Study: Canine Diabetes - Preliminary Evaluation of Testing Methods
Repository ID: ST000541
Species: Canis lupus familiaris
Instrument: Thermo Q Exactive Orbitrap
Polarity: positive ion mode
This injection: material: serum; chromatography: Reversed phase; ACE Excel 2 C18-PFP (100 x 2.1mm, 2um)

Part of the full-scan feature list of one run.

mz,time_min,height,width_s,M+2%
155.0812,1.30,4.2e5,4,-
123.0258,1.30,3.7e5,4,-
234.1442,1.30,3.5e5,3,-
142.5199,1.30,1.7e5,3,-
273.0388,1.30,1.6e5,3,-
129.0656,1.30,1.5e5,5,-
147.0761,1.30,8.5e4,4,-
231.1698,1.31,1.5e5,3,-
102.5354,1.31,8.3e4,21,-
102.0338,1.32,9.0e5,21,-
167.0125,1.32,5.4e5,45,-
219.1335,1.32,1.8e5,4,-
265.1111,1.32,1.6e5,6,-
145.0350,1.32,1.5e5,30,-
82.5371,1.32,1.5e5,13,-
162.9970,1.32,1.5e5,43,-
139.9820,1.34,6.5e5,50,-
158.9610,1.34,6.5e5,44,-
122.0191,1.34,4.7e5,45,-
158.0026,1.34,4.3e5,45,-
150.0140,1.34,3.9e5,45,-
111.0552,1.34,2.4e5,4,-
92.5223,1.34,2.3e5,46,-
157.9736,1.34,2.0e5,51,-
148.0183,1.34,1.7e5,44,-
148.0601,1.34,1.6e5,4,-
227.0858,1.34,1.2e5,3,-
245.1490,1.34,1.1e5,4,-
129.9789,1.34,8.8e4,50,-
81.5206,1.35,6.6e5,45,-
91.0274,1.35,6.2e5,45,-
120.0235,1.35,3.9e5,45,-
130.0079,1.35,2.8e5,45,-
186.9560,1.35,1.8e5,43,-
205.0338,1.35,1.7e5,8,-
240.0708,1.35,1.4e5,9,-
91.0243,1.35,1.1e5,45,-
126.0260,1.36,4.2e5,3,-
172.5416,1.36,3.8e5,4,-
176.1278,1.36,2.1e5,5,-
114.5181,1.36,2.0e5,4,-
177.0391,1.36,1.1e5,8,-
119.0010,1.36,8.0e4,34,-
247.0918,1.38,7.7e5,4,-
115.0501,1.38,4.3e5,4,-
269.0737,1.38,3.2e5,4,-
146.0447,1.38,2.9e5,4,-
184.9851,1.39,5.5e5,52,-
180.0863,1.39,1.7e5,49,-
90.9766,1.39,1.1e5,45,-
88.5208,1.39,1.0e5,49,-
198.0869,1.39,9.7e4,4,-
255.0969,1.39,8.3e4,3,-
74.0232,1.39,8.3e4,3,-
137.9869,1.39,8.2e4,46,-
172.0401,1.40,6.1e5,3,-
170.0243,1.40,3.0e5,4,-
297.1549,1.40,2.7e5,4,-
186.9805,1.40,2.3e5,51,-
234.0101,1.40,1.9e5,3,-
132.0035,1.40,1.8e5,45,-
106.0486,1.40,1.5e5,3,-
188.0345,1.40,1.4e5,3,-
160.9721,1.40,1.0e5,50,-
156.0707,1.40,8.4e4,3,-
177.0863,1.40,8.3e4,3,-
120.0605,1.42,5.2e5,6,-
149.0815,1.42,2.6e5,6,-
123.0476,1.42,1.2e5,4,-
140.0815,1.42,8.5e4,3,-
116.5281,1.42,8.3e4,6,-
163.9399,1.42,7.7e4,47,-
209.0552,1.43,4.9e5,4,-
162.5283,1.43,2.6e5,4,-
170.5145,1.43,2.2e5,4,-
183.0417,1.43,2.1e5,4,-
155.0447,1.43,2.1e5,4,-
329.0284,1.43,1.5e5,4,-
179.0448,1.43,1.4e5,4,-
176.0551,1.43,1.3e5,4,-
160.0256,1.43,1.2e5,4,-
104.0341,1.43,1.1e5,80,-
345.0004,1.43,9.1e4,4,-
134.0447,1.43,8.7e4,22,-
136.0616,1.45,4.3e5,4,-
88.0757,1.45,2.5e5,62,-
229.1177,1.45,1.4e5,5,-
225.0896,1.45,9.2e4,3,-
212.1024,1.46,3.1e5,4,-
206.1018,1.46,2.3e5,4,-
174.0384,1.46,2.0e5,4,-
188.0913,1.46,1.5e5,4,-
179.1385,1.46,7.9e4,3,-
128.0704,1.48,9.7e5,5,-
129.0518,1.48,6.7e5,3,-
156.0628,1.48,6.5e5,4,-
208.0939,1.48,3.6e5,6,-
124.0968,1.48,1.5e5,3,-
107.0702,1.48,1.4e5,3,-
150.0772,1.48,9.3e4,3,-
159.0761,1.52,4.4e5,3,-
131.0338,1.52,2.2e5,4,-
193.0968,1.52,2.1e5,3,-
120.0766,1.52,1.5e5,50,-
119.0161,1.52,1.2e5,4,-
123.5178,1.52,1.2e5,3,-
285.1185,1.52,1.1e5,4,-
238.0737,1.52,9.8e4,4,-
97.5337,1.52,7.8e4,45,-
137.0266,1.53,5.3e5,4,-
159.0083,1.53,9.4e4,4,-
223.9878,1.54,1.3e5,51,-
126.9896,1.54,1.3e5,47,-
112.0869,1.56,2.8e5,4,-
135.9452,1.56,2.2e5,45,-
413.1630,1.56,1.7e5,5,-
70.0652,1.56,1.1e5,4,-
176.0132,1.56,8.8e4,44,-
202.1072,1.56,8.4e4,5,-
296.0844,1.57,8.7e5,5,-
124.0505,1.57,6.9e5,3,-
569.1805,1.57,3.9e5,3,-
162.0071,1.57,2.6e5,49,-
358.0550,1.57,2.3e5,5,-
138.0549,1.57,2.0e5,4,-
111.0391,1.57,1.9e5,7,-
108.5363,1.57,1.7e5,6,-
293.0762,1.57,1.6e5,3,-
110.0087,1.57,1.5e5,45,-
166.9861,1.57,1.4e5,37,-
171.0399,1.57,1.3e5,4,-
320.1079,1.57,1.3e5,5,-
177.9795,1.57,1.1e5,50,-
186.0757,1.57,1.1e5,6,-
143.0580,1.57,1.0e5,4,-
186.0470,1.57,9.1e4,3,-
302.0973,1.57,8.9e4,4,-
168.0652,1.57,8.4e4,6,-
517.1882,1.58,7.4e5,3,-
100.0327,1.58,3.5e5,46,-
124.0630,1.58,3.4e5,4,-
169.0604,1.58,3.2e5,5,-
539.1700,1.58,3.0e5,3,-
217.1290,1.58,1.6e5,4,-
116.5282,1.58,1.3e5,6,-
100.9315,1.58,1.1e5,50,-
157.0466,1.58,8.5e4,6,-
266.0740,1.59,3.1e5,4,-
263.1709,1.59,1.8e5,4,-
176.9715,1.59,1.6e5,45,-
88.5248,1.59,1.3e5,46,-
167.9768,1.59,1.0e5,50,-
383.1523,1.59,9.5e4,3,-
163.0472,1.59,9.1e4,4,-
259.1284,1.59,8.3e4,6,-
135.0257,1.62,2.0e5,4,-
148.0603,1.62,9.6e4,5,-
131.0338,1.64,7.9e5,5,-
123.5178,1.64,2.5e5,5,-
167.0925,1.64,1.6e5,4,-
126.0205,1.64,1.6e5,4,-
149.5832,1.64,1.5e5,4,-
158.1173,1.64,1.4e5,5,-
114.5126,1.64,1.2e5,4,-
109.5204,1.64,1.1e5,8,-
214.9858,1.64,1.0e5,5,-
153.0155,1.64,8.9e4,5,-
111.0916,1.65,5.9e5,4,-
106.0413,1.65,1.4e5,3,-
86.0965,1.65,1.3e5,5,-
115.0466,1.65,1.3e5,3,-
175.0274,1.65,1.0e5,3,-
103.5386,1.65,8.6e4,3,-
191.0000,1.65,7.9e4,3,-
161.9690,1.67,1.7e5,70,-
269.1236,1.67,1.5e5,4,-
155.0813,1.68,4.0e5,4,-
142.9616,1.68,1.1e5,10,-
125.0319,1.69,1.6e5,4,-
103.0501,1.71,2.4e5,62,-
260.0871,1.71,7.7e4,3,-
172.0399,1.72,8.0e5,5,5
195.1158,1.72,3.4e5,5,-
120.0654,1.72,3.1e5,4,-
130.0337,1.72,2.7e5,4,-
86.0600,1.72,2.5e5,15,-
184.0577,1.72,2.1e5,4,-
158.1287,1.72,1.3e5,4,-
188.0914,1.74,1.2e5,4,-
113.0309,1.74,1.1e5,4,-
153.9555,1.74,9.6e4,50,-
89.0710,1.75,1.3e5,5,-
160.0965,1.75,1.2e5,5,-
189.1229,1.76,1.0e5,4,-
258.1078,1.78,2.0e5,4,-
100.0756,1.78,1.7e5,10,-
118.9425,1.79,9.7e5,57,-
208.0633,1.79,7.2e5,4,-
143.5390,1.79,4.5e5,4,-
259.0918,1.79,4.5e5,3,-
